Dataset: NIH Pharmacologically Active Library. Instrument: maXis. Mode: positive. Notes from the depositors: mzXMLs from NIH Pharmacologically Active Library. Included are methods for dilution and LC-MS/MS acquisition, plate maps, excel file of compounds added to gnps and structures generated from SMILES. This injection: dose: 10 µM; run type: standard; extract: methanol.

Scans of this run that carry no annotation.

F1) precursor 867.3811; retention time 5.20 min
(453.166, 100)
(454.169, 38)
(455.173, 20)
(456.175, 5)

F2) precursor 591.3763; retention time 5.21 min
(119.089, 44)
(123.121, 49)
(124.988, 38)
(180.151, 47)
(181.122, 53)
(215.129, 43)
(217.944, 50)
(235.081, 40)
(256.887, 41)
(259.061, 35)
(261.115, 36)
(271.154, 40)
(396.348, 46)
(410.866, 38)
(429.283, 46)
(437.207, 44)
(471.166, 44)
(487.320, 38)
(523.147, 50)
(545.351, 100)
(546.349, 56)
(546.406, 47)

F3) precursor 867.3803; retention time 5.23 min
(192.994, 6)
(218.061, 5)
(240.909, 4)
(245.098, 5)
(264.989, 4)
(355.266, 4)
(360.787, 5)
(360.923, 4)
(381.923, 6)
(387.960, 5)
(387.999, 4)
(391.008, 5)
(396.664, 5)
(431.223, 6)
(437.186, 6)
(439.454, 5)
(453.164, 100)
(454.023, 6)
(454.166, 47)
(455.165, 18)
(596.016, 4)
(674.461, 4)

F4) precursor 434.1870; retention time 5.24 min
(100.130, 72)
(107.086, 83)
(117.071, 50)
(119.081, 70)
(135.079, 62)
(164.941, 50)
(209.062, 50)
(210.770, 100)
(211.096, 66)
(214.132, 67)
(227.022, 69)
(232.910, 91)
(237.913, 56)
(239.111, 47)
(285.182, 55)
(290.941, 78)
(303.120, 62)
(304.113, 64)
(317.843, 50)
(328.166, 86)
(337.886, 59)
(408.497, 52)

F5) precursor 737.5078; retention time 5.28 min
(64.981, 13)
(191.912, 16)
(258.939, 14)
(300.035, 11)
(314.040, 10)
(348.947, 10)
(371.239, 10)
(382.806, 8)
(394.997, 13)
(415.965, 11)
(428.063, 10)
(461.157, 12)
(487.704, 10)
(494.063, 11)
(537.392, 18)
(550.930, 10)
(565.611, 10)
(598.452, 9)
(645.783, 16)
(664.496, 9)
(735.489, 9)
(737.502, 100)

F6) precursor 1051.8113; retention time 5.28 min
(106.952, 17)
(114.109, 13)
(129.056, 19)
(301.142, 14)
(341.407, 13)
(350.063, 15)
(402.924, 13)
(437.191, 15)
(461.239, 17)
(462.886, 20)
(537.388, 100)
(538.398, 52)
(539.298, 13)
(539.392, 30)
(539.432, 14)
(540.408, 15)
(541.408, 15)
(585.287, 14)
(597.776, 13)
(600.089, 13)
(743.706, 15)
(771.663, 15)

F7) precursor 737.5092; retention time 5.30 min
(186.016, 5)
(218.111, 5)
(242.949, 5)
(246.914, 7)
(266.017, 7)
(314.213, 4)
(355.139, 6)
(368.965, 6)
(380.178, 5)
(411.956, 5)
(453.165, 5)
(478.304, 7)
(487.001, 7)
(496.752, 6)
(510.100, 5)
(523.925, 6)
(537.400, 6)
(544.660, 5)
(579.762, 6)
(596.774, 6)
(709.395, 6)
(737.506, 100)

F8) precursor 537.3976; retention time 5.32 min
(128.951, 63)
(163.113, 65)
(173.007, 67)
(192.064, 68)
(208.022, 82)
(216.102, 95)
(223.012, 72)
(226.000, 88)
(233.047, 67)
(283.832, 68)
(301.032, 65)
(318.202, 90)
(346.294, 92)
(354.783, 67)
(363.150, 63)
(378.380, 77)
(380.438, 100)
(434.901, 67)
(448.825, 98)
(450.437, 75)
(491.214, 73)
(534.488, 72)

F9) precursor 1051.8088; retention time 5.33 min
(129.047, 16)
(218.797, 16)
(329.206, 12)
(331.159, 12)
(343.120, 12)
(469.452, 14)
(524.418, 13)
(535.285, 16)
(535.865, 14)
(537.392, 100)
(538.402, 46)
(539.402, 25)
(539.946, 14)
(565.105, 11)
(598.769, 13)
(649.751, 16)
(685.255, 12)
(685.698, 15)
(707.742, 11)
(742.838, 13)
(832.582, 12)
(927.692, 14)

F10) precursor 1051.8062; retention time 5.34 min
(133.985, 10)
(229.253, 10)
(238.081, 8)
(318.731, 7)
(365.909, 7)
(399.711, 8)
(411.318, 8)
(418.958, 8)
(444.748, 8)
(459.868, 8)
(490.134, 8)
(530.044, 8)
(537.281, 9)
(537.392, 100)
(538.393, 34)
(539.402, 18)
(677.877, 9)
(757.639, 10)
(832.399, 10)
(860.962, 8)
(868.107, 11)
(907.399, 8)

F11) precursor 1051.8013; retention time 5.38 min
(127.895, 6)
(129.052, 16)
(369.203, 7)
(371.160, 9)
(437.196, 8)
(534.144, 9)
(536.848, 7)
(537.392, 100)
(537.471, 9)
(538.398, 30)
(538.634, 6)
(539.426, 6)
(541.391, 8)
(548.868, 7)
(724.719, 8)
(742.194, 8)
(793.681, 6)
(795.785, 6)
(826.187, 7)
(862.120, 6)
(918.924, 6)
(981.322, 6)

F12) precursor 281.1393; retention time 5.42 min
(105.067, 96)
(107.084, 37)
(108.085, 51)
(130.884, 54)
(133.061, 100)
(136.922, 45)
(148.890, 51)
(153.918, 43)
(157.087, 56)
(163.151, 41)
(188.099, 37)
(197.078, 44)
(228.142, 21)
(262.162, 33)
(265.051, 31)
(278.815, 40)

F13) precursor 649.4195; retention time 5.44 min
(161.099, 42)
(171.120, 54)
(201.975, 46)
(215.127, 74)
(260.922, 53)
(280.139, 53)
(285.895, 57)
(316.118, 59)
(372.860, 42)
(394.828, 49)
(423.247, 59)
(436.501, 75)
(437.204, 43)
(489.685, 45)
(503.313, 54)
(523.904, 61)
(545.357, 91)
(603.401, 68)
(604.410, 100)
(606.421, 61)
(625.145, 51)
(635.087, 49)

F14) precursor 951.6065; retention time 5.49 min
(46.013, 7)
(305.218, 9)
(312.184, 9)
(337.086, 7)
(370.726, 7)
(382.884, 6)
(385.158, 7)
(407.966, 8)
(426.410, 7)
(435.163, 6)
(435.504, 7)
(436.954, 9)
(437.189, 100)
(438.201, 36)
(438.249, 7)
(439.210, 9)
(440.186, 12)
(537.395, 25)
(538.410, 14)
(685.277, 6)
(774.060, 7)
(790.610, 7)

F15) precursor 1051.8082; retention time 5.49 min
(129.052, 11)
(181.084, 6)
(245.993, 5)
(265.112, 6)
(337.159, 6)
(359.058, 6)
(406.874, 8)
(409.258, 6)
(435.172, 6)
(438.179, 5)
(505.230, 5)
(522.219, 5)
(526.138, 6)
(537.391, 100)
(538.153, 6)
(538.392, 43)
(539.383, 15)
(539.697, 7)
(540.378, 5)
(634.370, 6)
(727.701, 6)
(914.061, 5)

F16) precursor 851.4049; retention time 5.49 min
(121.104, 33)
(232.956, 20)
(277.792, 35)
(290.850, 16)
(336.154, 17)
(339.282, 18)
(437.189, 100)
(437.850, 19)
(438.196, 18)
(481.776, 18)
(482.728, 17)
(524.938, 17)
(537.395, 39)
(538.389, 17)
(538.431, 17)
(605.191, 17)
(607.112, 17)
(652.713, 19)
(665.333, 18)
(691.978, 18)
(725.860, 17)
(751.702, 18)

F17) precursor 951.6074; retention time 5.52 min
(207.110, 28)
(209.077, 27)
(303.101, 21)
(375.933, 21)
(424.513, 29)
(435.172, 39)
(436.181, 24)
(437.194, 65)
(438.184, 28)
(438.337, 21)
(439.304, 30)
(504.569, 27)
(537.392, 100)
(538.396, 63)
(540.391, 22)
(552.001, 23)
(588.784, 23)
(665.924, 37)
(712.049, 26)
(724.215, 24)
(745.994, 26)
(853.428, 25)

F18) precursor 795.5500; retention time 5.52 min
(287.017, 15)
(321.809, 10)
(323.153, 12)
(333.950, 15)
(334.176, 10)
(436.177, 11)
(438.179, 10)
(450.509, 12)
(471.128, 15)
(502.287, 12)
(521.110, 13)
(537.398, 15)
(538.412, 10)
(559.085, 10)
(599.355, 11)
(624.762, 11)
(629.711, 11)
(651.006, 14)
(668.299, 10)
(669.967, 10)
(789.520, 11)
(795.542, 100)

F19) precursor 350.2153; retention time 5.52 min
(60.007, 16)
(62.038, 25)
(90.971, 21)
(92.986, 32)
(104.999, 71)
(118.961, 23)
(120.977, 100)
(122.971, 44)
(136.973, 16)
(138.958, 20)
(156.893, 21)
(165.164, 22)
(187.905, 15)
(198.124, 20)
(199.142, 19)
(229.901, 20)
(246.915, 15)
(248.955, 22)
(263.116, 19)
(270.860, 16)
(328.391, 16)
(333.180, 22)

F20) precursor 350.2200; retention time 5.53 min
(76.953, 28)
(94.982, 31)
(97.102, 20)
(102.989, 25)
(104.936, 20)
(104.999, 47)
(105.036, 23)
(106.003, 25)
(109.103, 26)
(111.113, 24)
(118.960, 61)
(120.975, 100)
(122.976, 22)
(136.971, 23)
(158.931, 28)
(164.923, 24)
(185.168, 23)
(199.157, 24)
(242.918, 30)
(255.190, 27)
(278.157, 22)
(315.032, 24)

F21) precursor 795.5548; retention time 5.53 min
(165.015, 77)
(277.176, 98)
(280.199, 83)
(321.841, 68)
(327.907, 98)
(345.780, 66)
(358.214, 81)
(408.111, 74)
(409.826, 83)
(418.351, 91)
(511.977, 89)
(537.392, 94)
(542.109, 100)
(570.746, 91)
(600.427, 72)
(624.712, 72)
(647.891, 66)
(648.109, 81)
(650.919, 77)
(675.413, 83)
(752.003, 79)
(787.105, 70)

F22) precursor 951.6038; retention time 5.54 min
(207.262, 27)
(335.221, 28)
(392.226, 32)
(399.898, 20)
(406.236, 23)
(435.172, 64)
(436.191, 25)
(437.202, 36)
(438.317, 28)
(440.319, 27)
(470.989, 20)
(477.891, 20)
(484.808, 23)
(530.801, 20)
(537.403, 100)
(537.471, 22)
(538.395, 60)
(611.018, 29)
(690.743, 24)
(707.229, 22)
(708.452, 20)
(923.999, 21)

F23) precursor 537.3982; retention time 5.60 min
(80.005, 22)
(122.101, 21)
(123.971, 14)
(126.949, 16)
(136.976, 25)
(154.929, 16)
(171.011, 18)
(172.968, 15)
(218.956, 17)
(278.901, 16)
(328.014, 24)
(329.138, 17)
(332.308, 17)
(355.879, 24)
(357.853, 20)
(365.236, 23)
(431.116, 17)
(467.876, 21)
(486.133, 15)
(486.427, 22)
(521.274, 19)
(537.393, 100)

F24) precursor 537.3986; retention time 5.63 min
(171.117, 64)
(188.115, 67)
(195.984, 89)
(214.829, 66)
(233.136, 69)
(240.919, 81)
(250.317, 100)
(256.157, 89)
(277.026, 95)
(279.913, 64)
(284.148, 67)
(301.057, 73)
(318.937, 78)
(322.037, 77)
(335.914, 81)
(368.377, 66)
(385.170, 73)
(433.148, 73)
(437.187, 70)
(460.180, 67)
(488.021, 77)
(509.135, 69)

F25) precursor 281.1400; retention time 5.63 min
(82.052, 17)
(103.059, 24)
(105.065, 20)
(122.042, 22)
(133.064, 100)
(146.951, 11)
(177.935, 24)
(197.044, 20)
(205.087, 10)
(275.848, 10)

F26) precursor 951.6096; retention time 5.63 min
(86.061, 9)
(128.145, 8)
(230.022, 10)
(241.744, 10)
(303.115, 10)
(338.787, 8)
(361.741, 10)
(388.933, 10)
(392.315, 9)
(397.847, 13)
(437.088, 9)
(437.193, 81)
(438.195, 34)
(438.329, 16)
(439.199, 15)
(442.849, 9)
(537.392, 100)
(538.392, 30)
(539.392, 35)
(608.830, 11)
(625.040, 10)
(869.416, 9)

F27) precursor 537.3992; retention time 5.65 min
(133.062, 49)
(143.085, 62)
(225.029, 45)
(241.101, 44)
(248.917, 79)
(268.852, 45)
(276.165, 48)
(279.852, 52)
(315.074, 57)
(326.949, 49)
(347.295, 48)
(369.207, 57)
(378.879, 68)
(388.862, 57)
(390.371, 68)
(393.227, 68)
(449.314, 54)
(481.076, 63)
(481.976, 48)
(525.950, 50)
(530.433, 56)
(534.324, 100)

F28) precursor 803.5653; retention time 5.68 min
(289.152, 11)
(537.391, 100)
(538.392, 22)
(539.387, 11)
(540.385, 6)

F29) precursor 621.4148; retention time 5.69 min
(184.088, 41)
(191.105, 50)
(222.941, 34)
(242.957, 48)
(244.964, 49)
(272.102, 34)
(273.161, 52)
(278.908, 48)
(289.172, 39)
(341.154, 34)
(353.169, 42)
(367.388, 43)
(371.144, 43)
(403.124, 45)
(409.153, 39)
(537.397, 100)
(538.440, 43)
(539.405, 37)
(560.054, 37)
(577.382, 42)
(578.321, 34)
(579.330, 52)

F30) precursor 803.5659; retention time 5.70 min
(99.000, 9)
(133.985, 24)
(226.950, 13)
(233.094, 9)
(388.851, 11)
(391.198, 9)
(398.880, 10)
(406.260, 10)
(425.059, 11)
(442.870, 11)
(482.226, 12)
(488.870, 9)
(518.578, 13)
(521.728, 10)
(533.183, 12)
(537.390, 100)
(538.394, 62)
(539.387, 41)
(540.391, 11)
(541.410, 10)
(597.816, 9)
(738.998, 9)

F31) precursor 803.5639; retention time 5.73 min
(167.105, 12)
(282.918, 10)
(291.152, 12)
(292.114, 10)
(292.202, 13)
(294.121, 11)
(320.885, 10)
(325.763, 10)
(360.421, 11)
(365.944, 12)
(406.292, 10)
(413.274, 11)
(444.790, 13)
(468.957, 10)
(535.921, 13)
(537.390, 100)
(538.386, 42)
(539.388, 13)
(569.491, 18)
(654.789, 15)
(782.583, 13)
(801.474, 11)

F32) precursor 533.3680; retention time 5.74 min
(159.049, 69)
(184.070, 89)
(216.103, 83)
(219.012, 63)
(229.123, 79)
(285.101, 50)
(290.969, 85)
(330.902, 100)
(337.872, 71)
(340.930, 83)
(351.954, 81)
(361.915, 73)
(364.852, 50)
(369.203, 58)
(370.830, 65)
(385.186, 60)
(411.124, 63)
(419.109, 60)
(423.783, 56)
(431.203, 62)
(438.304, 46)
(496.238, 54)

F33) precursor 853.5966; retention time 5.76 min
(161.030, 21)
(313.941, 17)
(329.112, 23)
(335.199, 19)
(337.217, 20)
(342.199, 20)
(383.808, 17)
(402.900, 20)
(462.107, 24)
(537.396, 36)
(539.382, 38)
(606.989, 16)
(640.837, 20)
(672.338, 29)
(686.376, 20)
(697.002, 16)
(704.431, 28)
(717.769, 22)
(792.435, 25)
(808.020, 23)
(850.685, 15)
(853.593, 100)

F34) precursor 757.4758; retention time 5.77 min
(113.051, 10)
(203.066, 9)
(247.093, 11)
(262.049, 9)
(369.195, 9)
(371.151, 9)
(373.114, 9)
(394.891, 10)
(400.121, 11)
(400.978, 11)
(444.694, 13)
(475.818, 12)
(480.257, 10)
(529.990, 9)
(537.392, 17)
(539.392, 10)
(539.596, 11)
(578.480, 10)
(610.256, 12)
(610.733, 12)
(611.136, 10)
(757.470, 100)

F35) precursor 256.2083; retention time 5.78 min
(115.055, 18)
(129.988, 30)
(147.009, 67)
(156.071, 88)
(156.098, 65)
(157.090, 61)
(159.119, 97)
(171.106, 91)
(172.109, 72)
(184.116, 100)
(185.108, 44)
(186.114, 58)
(196.112, 33)
(197.108, 68)
(205.904, 68)
(210.118, 56)
(215.135, 82)
(224.149, 70)
(228.139, 93)
(234.868, 51)
(234.944, 70)
(240.175, 65)

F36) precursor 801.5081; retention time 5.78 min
(218.912, 12)
(220.937, 14)
(242.953, 12)
(327.886, 14)
(385.929, 11)
(475.128, 14)
(514.046, 10)
(529.110, 9)
(537.393, 100)
(538.392, 50)
(577.317, 12)
(577.848, 10)
(578.333, 12)
(612.726, 18)
(651.529, 11)
(681.957, 13)
(689.729, 12)
(703.989, 14)
(743.420, 13)
(771.123, 13)
(799.450, 16)
(801.496, 48)

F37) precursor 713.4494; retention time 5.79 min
(129.071, 9)
(184.064, 9)
(199.086, 7)
(210.057, 8)
(215.104, 11)
(222.919, 7)
(231.292, 8)
(252.902, 10)
(279.034, 9)
(287.141, 12)
(306.102, 7)
(313.152, 8)
(349.149, 7)
(359.206, 8)
(369.142, 8)
(411.892, 8)
(435.223, 7)
(438.808, 9)
(464.226, 7)
(539.392, 7)
(606.622, 7)
(713.443, 100)

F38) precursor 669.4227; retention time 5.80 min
(111.039, 8)
(140.084, 11)
(144.036, 9)
(169.087, 10)
(199.095, 13)
(214.118, 9)
(215.083, 8)
(230.107, 10)
(246.109, 8)
(303.141, 9)
(329.195, 9)
(367.060, 10)
(379.159, 9)
(422.850, 11)
(537.277, 10)
(537.399, 26)
(538.402, 9)
(540.409, 8)
(553.016, 11)
(597.308, 8)
(663.728, 13)
(669.415, 100)

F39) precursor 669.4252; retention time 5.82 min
(111.043, 8)
(134.098, 8)
(295.728, 8)
(303.143, 9)
(326.054, 10)
(359.179, 7)
(362.722, 7)
(394.231, 7)
(409.077, 7)
(419.276, 8)
(424.981, 9)
(436.214, 7)
(469.143, 7)
(487.081, 7)
(500.682, 7)
(509.989, 7)
(530.897, 9)
(537.390, 14)
(538.399, 8)
(643.431, 7)
(654.800, 8)
(669.416, 100)

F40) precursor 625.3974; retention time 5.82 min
(74.003, 6)
(96.990, 7)
(122.004, 6)
(127.035, 8)
(155.066, 7)
(162.073, 6)
(184.897, 6)
(185.078, 6)
(188.058, 6)
(199.094, 7)
(202.077, 6)
(215.098, 7)
(350.668, 9)
(375.193, 9)
(391.190, 6)
(409.186, 6)
(481.055, 7)
(535.783, 6)
(573.426, 7)
(621.418, 7)
(621.875, 5)
(625.391, 100)

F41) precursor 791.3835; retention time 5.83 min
(148.070, 28)
(250.213, 32)
(276.199, 34)
(277.195, 30)
(279.157, 18)
(315.902, 19)
(380.905, 19)
(386.183, 29)
(407.182, 100)
(408.176, 17)
(409.194, 22)
(455.852, 26)
(457.149, 16)
(532.150, 16)
(537.405, 36)
(537.421, 44)
(538.402, 16)
(539.378, 18)
(557.871, 22)
(588.084, 25)
(621.453, 22)
(760.695, 21)

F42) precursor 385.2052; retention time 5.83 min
(98.891, 17)
(105.067, 18)
(106.075, 14)
(120.995, 23)
(123.077, 13)
(131.970, 12)
(133.065, 100)
(134.066, 19)
(134.084, 17)
(136.915, 15)
(151.111, 15)
(156.106, 24)
(176.021, 13)
(183.994, 13)
(185.116, 17)
(194.910, 15)
(227.062, 14)
(250.074, 20)
(269.221, 17)
(281.824, 16)
(313.914, 13)
(318.955, 15)

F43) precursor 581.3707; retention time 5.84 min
(78.924, 5)
(108.919, 4)
(133.058, 4)
(170.091, 5)
(174.104, 4)
(186.087, 5)
(199.092, 4)
(200.097, 5)
(201.088, 5)
(202.760, 5)
(215.092, 12)
(216.100, 5)
(228.136, 5)
(231.922, 4)
(243.121, 10)
(260.126, 4)
(319.656, 6)
(359.240, 5)
(375.205, 7)
(391.013, 5)
(502.157, 6)
(581.368, 100)

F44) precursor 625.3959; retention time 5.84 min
(74.936, 76)
(182.082, 60)
(184.099, 82)
(223.087, 65)
(239.087, 71)
(272.149, 62)
(279.207, 91)
(288.159, 100)
(328.986, 100)
(376.208, 80)
(377.011, 75)
(456.141, 69)
(459.775, 80)
(485.545, 89)
(495.357, 75)
(538.140, 75)
(552.942, 62)
(553.302, 65)
(575.917, 69)
(586.300, 62)
(593.769, 64)
(622.421, 71)

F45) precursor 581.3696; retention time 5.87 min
(111.037, 64)
(133.978, 64)
(141.056, 84)
(170.958, 79)
(201.000, 79)
(216.984, 68)
(227.121, 75)
(242.955, 68)
(244.089, 63)
(253.155, 98)
(259.933, 80)
(296.878, 84)
(365.049, 71)
(373.156, 73)
(403.812, 75)
(429.015, 64)
(459.300, 79)
(490.993, 89)
(508.914, 100)
(509.273, 70)
(542.275, 84)
(578.350, 68)

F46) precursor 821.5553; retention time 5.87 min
(194.999, 12)
(237.952, 9)
(286.696, 9)
(304.158, 10)
(306.255, 12)
(307.106, 11)
(308.156, 12)
(311.109, 13)
(331.126, 13)
(404.840, 10)
(408.392, 11)
(496.153, 9)
(501.751, 9)
(513.694, 11)
(536.289, 15)
(537.395, 100)
(538.401, 22)
(539.393, 10)
(549.683, 9)
(580.985, 10)
(609.335, 10)
(694.026, 12)

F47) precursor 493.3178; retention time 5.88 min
(144.036, 8)
(171.066, 9)
(241.923, 6)
(246.011, 10)
(256.989, 8)
(282.894, 6)
(316.142, 5)
(319.204, 5)
(321.812, 6)
(325.152, 6)
(329.144, 8)
(331.209, 6)
(348.011, 6)
(357.171, 6)
(401.164, 6)
(419.166, 8)
(421.193, 7)
(421.222, 6)
(424.238, 8)
(438.199, 12)
(481.007, 7)
(493.315, 100)

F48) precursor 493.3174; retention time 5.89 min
(127.037, 14)
(177.932, 11)
(189.137, 18)
(200.104, 16)
(205.102, 12)
(243.116, 28)
(249.018, 15)
(259.118, 14)
(277.182, 18)
(289.125, 11)
(295.201, 12)
(373.212, 14)
(383.165, 11)
(387.133, 15)
(394.155, 13)
(399.174, 11)
(403.168, 12)
(448.812, 13)
(461.833, 11)
(491.210, 17)
(491.263, 12)
(493.312, 100)

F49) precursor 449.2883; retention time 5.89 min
(86.083, 21)
(156.071, 30)
(168.077, 35)
(175.955, 20)
(186.084, 24)
(217.037, 25)
(242.918, 20)
(251.300, 21)
(257.947, 30)
(261.179, 21)
(273.918, 30)
(292.270, 17)
(342.085, 29)
(351.122, 23)
(369.147, 23)
(376.899, 20)
(383.165, 26)
(417.216, 23)
(419.182, 20)
(427.211, 18)
(432.204, 33)
(449.290, 100)

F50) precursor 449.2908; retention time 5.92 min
(117.988, 23)
(144.960, 24)
(155.068, 19)
(194.938, 17)
(199.089, 30)
(232.923, 19)
(239.044, 28)
(243.136, 17)
(258.981, 16)
(274.894, 20)
(295.197, 17)
(304.142, 18)
(331.239, 17)
(337.160, 18)
(351.128, 17)
(357.206, 21)
(377.177, 16)
(391.190, 19)
(403.141, 17)
(428.142, 20)
(433.173, 17)
(449.289, 100)

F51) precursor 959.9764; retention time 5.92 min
(245.223, 62)
(288.912, 30)
(298.110, 81)
(299.119, 25)
(302.897, 28)
(311.124, 40)
(443.245, 34)
(495.135, 38)
(526.888, 34)
(537.400, 99)
(538.393, 28)
(538.405, 85)
(539.393, 100)
(558.718, 31)
(575.487, 30)
(587.061, 30)
(590.336, 31)
(626.559, 60)
(642.230, 27)
(689.071, 32)
(762.821, 30)
(793.294, 27)

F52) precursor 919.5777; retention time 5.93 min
(133.079, 43)
(214.969, 45)
(245.940, 46)
(380.878, 46)
(406.283, 55)
(407.177, 60)
(410.362, 50)
(454.946, 88)
(456.018, 41)
(537.404, 100)
(538.390, 61)
(545.960, 49)
(567.930, 39)
(597.252, 61)
(599.131, 40)
(599.759, 40)
(660.665, 44)
(677.982, 100)
(678.969, 43)
(680.378, 47)
(762.470, 44)
(790.008, 82)

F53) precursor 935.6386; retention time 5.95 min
(133.083, 5)
(146.980, 8)
(147.981, 4)
(208.042, 6)
(221.055, 12)
(222.054, 5)
(262.913, 5)
(291.098, 5)
(293.214, 4)
(313.114, 4)
(321.143, 28)
(341.099, 4)
(362.362, 4)
(419.182, 19)
(421.230, 100)
(422.233, 35)
(423.241, 5)
(425.239, 5)
(537.387, 11)

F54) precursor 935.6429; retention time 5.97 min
(79.930, 5)
(146.980, 7)
(203.043, 7)
(221.054, 5)
(222.068, 6)
(321.146, 13)
(322.133, 7)
(404.280, 4)
(419.178, 19)
(419.280, 4)
(420.187, 9)
(421.229, 100)
(422.234, 31)
(423.237, 6)
(537.392, 9)

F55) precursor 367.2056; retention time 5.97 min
(53.903, 12)
(100.113, 36)
(107.082, 6)
(118.096, 12)
(124.099, 6)
(142.158, 100)
(166.029, 14)
(168.176, 14)
(190.045, 8)
(192.884, 7)
(202.179, 15)
(202.210, 8)
(203.183, 8)
(204.085, 7)
(222.096, 7)
(224.134, 6)
(239.164, 6)
(250.144, 12)
(263.039, 6)
(308.943, 6)
(324.320, 8)
(333.957, 7)

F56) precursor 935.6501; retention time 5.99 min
(142.928, 9)
(146.968, 11)
(243.166, 13)
(275.048, 12)
(296.858, 12)
(361.953, 13)
(366.263, 9)
(419.180, 100)
(420.182, 20)
(420.288, 10)
(421.233, 25)
(506.595, 10)
(507.133, 9)
(537.407, 9)
(538.388, 9)
(607.224, 11)
(632.640, 9)
(634.344, 9)
(683.105, 10)
(766.595, 10)
(792.603, 9)
(849.059, 11)

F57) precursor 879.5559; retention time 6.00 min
(225.020, 22)
(331.909, 20)
(334.881, 26)
(363.146, 23)
(365.134, 93)
(365.254, 24)
(366.150, 35)
(371.158, 23)
(419.190, 22)
(429.134, 19)
(434.901, 23)
(506.900, 18)
(537.392, 100)
(538.392, 33)
(539.399, 27)
(599.617, 18)
(610.770, 19)
(652.356, 18)
(690.371, 20)
(697.396, 20)
(698.684, 19)
(818.190, 24)

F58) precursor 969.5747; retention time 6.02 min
(246.861, 20)
(263.119, 20)
(330.192, 28)
(363.928, 20)
(367.357, 20)
(372.964, 23)
(405.153, 32)
(408.131, 20)
(455.159, 100)
(456.157, 51)
(457.140, 28)
(457.169, 43)
(458.156, 29)
(537.396, 27)
(538.388, 20)
(539.410, 24)
(588.769, 22)
(603.175, 22)
(634.319, 20)
(705.303, 20)
(725.168, 21)
(815.721, 24)

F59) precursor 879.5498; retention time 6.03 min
(216.062, 26)
(264.985, 26)
(291.220, 34)
(341.356, 26)
(363.291, 28)
(365.053, 32)
(365.135, 100)
(371.151, 24)
(385.236, 24)
(440.473, 42)
(473.814, 26)
(494.895, 28)
(534.742, 24)
(537.385, 97)
(538.399, 45)
(539.416, 36)
(548.210, 28)
(592.159, 26)
(602.848, 27)
(673.056, 28)
(689.618, 24)
(713.366, 30)

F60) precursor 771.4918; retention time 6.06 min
(158.963, 69)
(175.129, 78)
(250.181, 96)
(250.946, 90)
(274.148, 69)
(279.896, 67)
(343.817, 90)
(375.273, 76)
(405.874, 71)
(406.303, 100)
(420.128, 86)
(442.233, 69)
(519.874, 74)
(523.283, 80)
(535.170, 88)
(535.395, 86)
(549.170, 90)
(618.137, 69)
(630.920, 92)
(644.809, 82)
(673.799, 69)
(729.811, 74)

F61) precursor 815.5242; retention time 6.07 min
(128.948, 21)
(178.139, 20)
(227.016, 18)
(235.154, 25)
(244.892, 29)
(259.051, 20)
(261.717, 30)
(302.900, 19)
(364.183, 18)
(426.865, 23)
(457.855, 19)
(537.394, 80)
(537.451, 22)
(538.394, 100)
(545.152, 21)
(565.607, 19)
(646.078, 21)
(672.364, 29)
(673.572, 24)
(690.522, 24)
(729.397, 32)
(764.602, 20)

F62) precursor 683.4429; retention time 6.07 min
(144.964, 32)
(153.020, 25)
(158.969, 25)
(167.080, 26)
(170.095, 24)
(173.070, 32)
(199.097, 23)
(240.937, 21)
(251.129, 22)
(293.998, 31)
(338.973, 22)
(385.170, 20)
(394.811, 24)
(410.882, 29)
(421.238, 25)
(538.388, 23)
(612.301, 24)
(646.882, 21)
(680.444, 21)
(680.512, 22)
(680.901, 25)
(683.435, 100)

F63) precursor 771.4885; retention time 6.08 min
(156.079, 6)
(185.073, 7)
(214.910, 7)
(216.969, 6)
(230.108, 7)
(244.126, 6)
(257.140, 6)
(261.173, 6)
(273.147, 8)
(303.132, 6)
(309.983, 6)
(347.069, 6)
(405.181, 6)
(409.181, 7)
(435.206, 6)
(437.196, 6)
(499.133, 6)
(523.570, 6)
(631.090, 6)
(685.405, 6)
(728.570, 7)
(771.486, 100)
